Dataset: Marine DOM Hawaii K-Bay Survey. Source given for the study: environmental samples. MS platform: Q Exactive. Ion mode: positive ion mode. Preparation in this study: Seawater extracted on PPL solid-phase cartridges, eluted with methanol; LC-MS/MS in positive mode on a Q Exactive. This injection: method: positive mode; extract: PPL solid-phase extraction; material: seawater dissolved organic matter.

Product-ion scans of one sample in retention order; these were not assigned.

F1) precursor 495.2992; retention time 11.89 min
low [≤ 15 %]: 89.0599, 90.9767, 93.8892, 133.0858, 385.1784, 387.1799, 413.2075, 413.3257, 454.3550
mid [15–50 %]: 386.1817
high [> 50 %]: 495.2999

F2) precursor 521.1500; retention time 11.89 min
low [≤ 15 %]: 87.0442, 90.9768, 91.0575, 149.0451, 167.0557, 168.0556, 169.0523, 300.0621, 302.0595, 346.9745, 453.1672, 481.2850
mid [15–50 %]: 299.0612, 301.0590, 386.1820
high [> 50 %]: 385.1788

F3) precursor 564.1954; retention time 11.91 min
low [≤ 15 %]: 90.9768, 101.0714, 107.9669, 158.9641, 210.1207, 237.1127, 238.1157, 370.3446
mid [15–50 %]: 209.1170, 281.2948, 299.3052, 309.3252, 327.3347
high [> 50 %]: 282.2788, 310.3102

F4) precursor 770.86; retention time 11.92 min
low [≤ 15 %]: 227.9554, 294.9378, 430.9139
mid [15–50 %]: 90.9767, 362.9267
high [> 50 %]: 158.9643, 226.9517

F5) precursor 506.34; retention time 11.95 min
low [≤ 15 %]: 89.0599, 90.9766, 216.9214, 265.0621, 275.8370, 322.1245, 378.1920, 406.3617, 433.2489, 434.2549, 438.3332, 439.1484, 489.3117
mid [15–50 %]: 321.1242, 377.1880
high [> 50 %]: 371.1631

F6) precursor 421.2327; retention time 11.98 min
low [≤ 15 %]: 80.9481, 82.9452, 87.0443, 89.0598, 90.9767, 107.0702, 133.0861, 158.9645, 195.1232, 203.0442, 216.9230, 221.0547, 222.0586, 226.9512, 322.1472, 341.2679
mid [15–50 %]: 146.9819, 321.1440
high [> 50 %]: 421.2332

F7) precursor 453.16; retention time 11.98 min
low [≤ 15 %]: 372.1672, 413.2672
mid [15–50 %]: 371.1625, 386.1819, 413.2098
high [> 50 %]: 385.1788

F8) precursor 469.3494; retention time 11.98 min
low [≤ 15 %]: 81.0700, 89.0598, 198.9565, 333.1205, 387.1787, 428.2280
mid [15–50 %]: 158.9645, 197.9745, 226.9523, 385.1776
high [> 50 %]: 90.9768, 129.9876, 265.9623, 469.3478

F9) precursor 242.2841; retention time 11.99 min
low [≤ 15 %]: 85.1014, 90.9768, 91.9282, 106.9507, 175.0345
mid [15–50 %]: 107.9669
high [> 50 %]: 242.2843

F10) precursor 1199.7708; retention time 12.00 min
low [≤ 15 %]: 181.0128, 187.9273, 196.8175, 203.1418, 211.0671, 220.1786, 231.2494, 244.9925, 252.1134, 319.8267, 323.8853, 385.1771, 977.9672, 1145.7383
high [> 50 %]: 219.1746, 1199.7742

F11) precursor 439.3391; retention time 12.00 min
low [≤ 15 %]: 82.9448, 90.9768, 91.9249, 129.9874, 135.1175, 311.0712, 353.4025, 357.1474, 358.1539, 366.9360, 372.1656, 399.2065, 405.3748
mid [15–50 %]: 87.0443, 371.1634
high [> 50 %]: 439.3399

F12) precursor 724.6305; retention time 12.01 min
low [≤ 15 %]: 87.0442, 90.9766, 158.9643, 226.9519, 386.1837, 444.3649, 453.1656, 521.1545
mid [15–50 %]: 385.1787
high [> 50 %]: 443.3609, 724.6329

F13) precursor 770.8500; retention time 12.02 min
low [≤ 15 %]: 227.9544, 294.9383, 430.9141
mid [15–50 %]: 90.9767, 362.9257
high [> 50 %]: 158.9643, 226.9518

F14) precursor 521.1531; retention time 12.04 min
low [≤ 15 %]: 87.0442, 90.9767, 158.9642, 453.1643, 454.1702
mid [15–50 %]: 386.1820
high [> 50 %]: 385.1788

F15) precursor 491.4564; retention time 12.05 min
low [≤ 15 %]: 228.2153, 474.4299
mid [15–50 %]: 211.1887, 227.2120
high [> 50 %]: 210.1854

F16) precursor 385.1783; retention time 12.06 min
low [≤ 15 %]: 90.9768, 107.9671, 151.8700, 175.9543, 181.9498, 202.2162, 324.3243, 368.3878
high [> 50 %]: 385.1792

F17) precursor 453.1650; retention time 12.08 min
low [≤ 15 %]: 80.9482, 90.9766, 371.1629, 372.1658, 413.2094, 413.2671
mid [15–50 %]: 386.1819
high [> 50 %]: 385.1787

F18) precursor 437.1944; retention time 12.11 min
low [≤ 15 %]: 80.9481, 82.9253, 87.9770, 89.0596, 90.9767, 91.9245, 104.0086, 107.9669, 124.9372, 147.0143, 158.9632, 194.7981, 216.9235, 221.7832, 226.9518, 233.0248, 239.1484, 281.7843
high [> 50 %]: 437.1922

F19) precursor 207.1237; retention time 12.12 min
low [≤ 15 %]: 84.0445, 125.0712, 149.0710, 149.1074, 150.0663, 166.1187, 167.0805, 190.0975
mid [15–50 %]: 83.0606, 124.0869, 148.0869, 166.0976, 207.1243
high [> 50 %]: 165.1136

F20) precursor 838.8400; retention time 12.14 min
low [≤ 15 %]: 87.0442, 227.9544, 294.9386
mid [15–50 %]: 90.9767, 158.9642, 362.9264, 430.9131
high [> 50 %]: 226.9517

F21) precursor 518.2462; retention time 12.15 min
low [≤ 15 %]: 87.0441, 336.3263, 368.3518
mid [15–50 %]: 377.3221, 391.3375
high [> 50 %]: 376.3185, 390.3343

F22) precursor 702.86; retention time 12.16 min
low [≤ 15 %]: 87.0441, 227.9548, 294.9379, 430.9141
mid [15–50 %]: 90.9767, 362.9266
high [> 50 %]: 158.9641, 226.9516

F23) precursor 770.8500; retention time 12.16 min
low [≤ 15 %]: 227.9557, 294.9382, 430.9144
mid [15–50 %]: 90.9767, 158.9642, 362.9262
high [> 50 %]: 226.9516

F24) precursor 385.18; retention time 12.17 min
low [≤ 15 %]: 81.0697, 90.9768, 104.0081, 108.9573, 181.9491, 325.3293, 369.7866, 379.4268
mid [15–50 %]: 107.9668, 324.3257
high [> 50 %]: 385.1793

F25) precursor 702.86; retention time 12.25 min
low [≤ 15 %]: 227.9541, 294.9382, 430.9131
mid [15–50 %]: 90.9767, 158.9641, 362.9266
high [> 50 %]: 226.9516

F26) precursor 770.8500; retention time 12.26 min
low [≤ 15 %]: 294.9377, 430.9134
mid [15–50 %]: 90.9767, 158.9642, 362.9261
high [> 50 %]: 226.9516

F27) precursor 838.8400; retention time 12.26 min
low [≤ 15 %]: 87.0442, 227.9542, 294.9382
mid [15–50 %]: 90.9767, 158.9642, 362.9264, 430.9135
high [> 50 %]: 226.9517

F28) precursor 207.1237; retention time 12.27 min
low [≤ 15 %]: 81.0426, 84.0445, 125.0708, 149.0711, 149.1071, 150.0662, 166.1166, 167.0802, 190.0977
mid [15–50 %]: 83.0605, 124.0870, 148.0868, 166.0976, 207.1240
high [> 50 %]: 165.1136

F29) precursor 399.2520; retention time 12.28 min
low [≤ 15 %]: 89.0598, 90.9767, 98.9844, 100.0760, 116.0728, 133.0856, 143.0102, 156.1705, 162.9976, 244.7865, 300.1640, 304.3224, 336.3839, 382.4062, 394.9476
mid [15–50 %]: 83.0857, 101.0960, 299.1615, 311.2941
high [> 50 %]: 199.0731

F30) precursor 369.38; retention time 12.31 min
low [≤ 15 %]: 80.9480, 107.9673
mid [15–50 %]: 90.9768, 325.3287
high [> 50 %]: 324.3260, 369.3839

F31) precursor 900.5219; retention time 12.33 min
low [≤ 15 %]: 87.0440, 226.9515, 456.3640, 458.3802, 738.6415, 739.6478, 900.5115
mid [15–50 %]: 455.3604, 457.3766
high [> 50 %]: 736.6322, 737.6364

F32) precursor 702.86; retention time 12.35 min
low [≤ 15 %]: 227.9550, 294.9382, 430.9141
mid [15–50 %]: 90.9767, 362.9265
high [> 50 %]: 158.9642, 226.9517

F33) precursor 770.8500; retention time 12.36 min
low [≤ 15 %]: 227.9555, 294.9386, 430.9141
mid [15–50 %]: 90.9767, 158.9641, 362.9265
high [> 50 %]: 226.9516

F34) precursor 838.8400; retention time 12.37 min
low [≤ 15 %]: 87.0443, 227.9555, 294.9385
mid [15–50 %]: 90.9767, 158.9642, 362.9264, 430.9139
high [> 50 %]: 226.9517

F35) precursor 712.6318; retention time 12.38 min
low [≤ 15 %]: 431.3029, 432.3639, 457.3165, 458.3809
mid [15–50 %]: 431.3613, 457.3767
high [> 50 %]: 712.6328

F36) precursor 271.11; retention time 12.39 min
low [≤ 15 %]: 90.9767, 100.0754, 124.0872, 148.0870, 149.0704, 167.8930, 225.1109, 260.0577
mid [15–50 %]: 162.9980, 231.1243, 254.2481
high [> 50 %]: 135.0029, 230.1406

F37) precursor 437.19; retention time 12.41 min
low [≤ 15 %]: 83.0789, 87.9768, 89.0600, 90.9765, 91.9253, 104.0082, 107.9666, 133.0857, 147.0139, 158.9643, 216.9232, 226.9508, 233.0241, 238.9941, 270.9491, 286.1323
mid [15–50 %]: 80.9482
high [> 50 %]: 437.1928

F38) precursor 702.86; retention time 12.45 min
low [≤ 15 %]: 227.9555, 294.9383, 430.9149
mid [15–50 %]: 90.9767, 158.9642, 362.9265
high [> 50 %]: 226.9517

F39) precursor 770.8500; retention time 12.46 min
low [≤ 15 %]: 227.9557, 294.9379, 430.9131
mid [15–50 %]: 90.9767, 158.9642, 362.9262
high [> 50 %]: 226.9517

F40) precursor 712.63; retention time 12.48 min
low [≤ 15 %]: 90.9766, 120.8901, 170.0303, 226.9517, 229.0071, 234.2548, 257.2254, 334.0534, 334.7411, 347.6812, 371.1623, 430.7253, 432.3640, 458.3774
mid [15–50 %]: 431.3613, 457.3772
high [> 50 %]: 712.6329

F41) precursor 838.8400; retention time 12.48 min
low [≤ 15 %]: 87.0441, 227.9548, 294.9385
mid [15–50 %]: 90.9767, 158.9641, 362.9266, 430.9137
high [> 50 %]: 226.9516

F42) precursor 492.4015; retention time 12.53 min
low [≤ 15 %]: 242.2113, 298.2736
mid [15–50 %]: 271.2458, 492.4020
high [> 50 %]: 270.2424

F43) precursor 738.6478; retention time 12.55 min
mid [15–50 %]: 458.3795
high [> 50 %]: 457.3763, 738.6481

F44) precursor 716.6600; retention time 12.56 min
low [≤ 15 %]: 109.1012, 155.1262, 172.1528, 418.3680, 436.3975
mid [15–50 %]: 435.3947
high [> 50 %]: 154.1227, 171.1493

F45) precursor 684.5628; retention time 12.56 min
low [≤ 15 %]: 83.0858, 87.0442, 90.0632, 97.1012, 111.1166, 117.0911, 134.0895, 158.9641, 226.9515, 341.3415, 415.2525, 447.3477, 667.5341
mid [15–50 %]: 85.1013, 177.1120
high [> 50 %]: 89.0598, 133.0859

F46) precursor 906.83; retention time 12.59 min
low [≤ 15 %]: 91.0575, 167.0559, 225.0432, 227.9558, 239.0954, 299.0609, 355.0700, 359.0285, 429.0912, 498.9004
mid [15–50 %]: 90.9767, 158.9641, 362.9267, 430.9136
high [> 50 %]: 226.9517

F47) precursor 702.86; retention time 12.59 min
low [≤ 15 %]: 87.0441, 227.9545, 294.9380, 430.9127
mid [15–50 %]: 90.9767, 362.9266
high [> 50 %]: 158.9642, 226.9516

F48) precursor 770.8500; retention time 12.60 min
low [≤ 15 %]: 227.9550, 294.9382, 430.9132
mid [15–50 %]: 90.9766, 362.9261
high [> 50 %]: 158.9641, 226.9516

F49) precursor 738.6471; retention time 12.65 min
mid [15–50 %]: 458.3796
high [> 50 %]: 457.3764, 738.6483

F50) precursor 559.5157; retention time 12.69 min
low [≤ 15 %]: 90.9768
mid [15–50 %]: 519.2610
high [> 50 %]: 559.5175

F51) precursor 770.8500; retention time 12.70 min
low [≤ 15 %]: 227.9553, 294.9388, 430.9138
mid [15–50 %]: 90.9767, 362.9265
high [> 50 %]: 158.9643, 226.9517
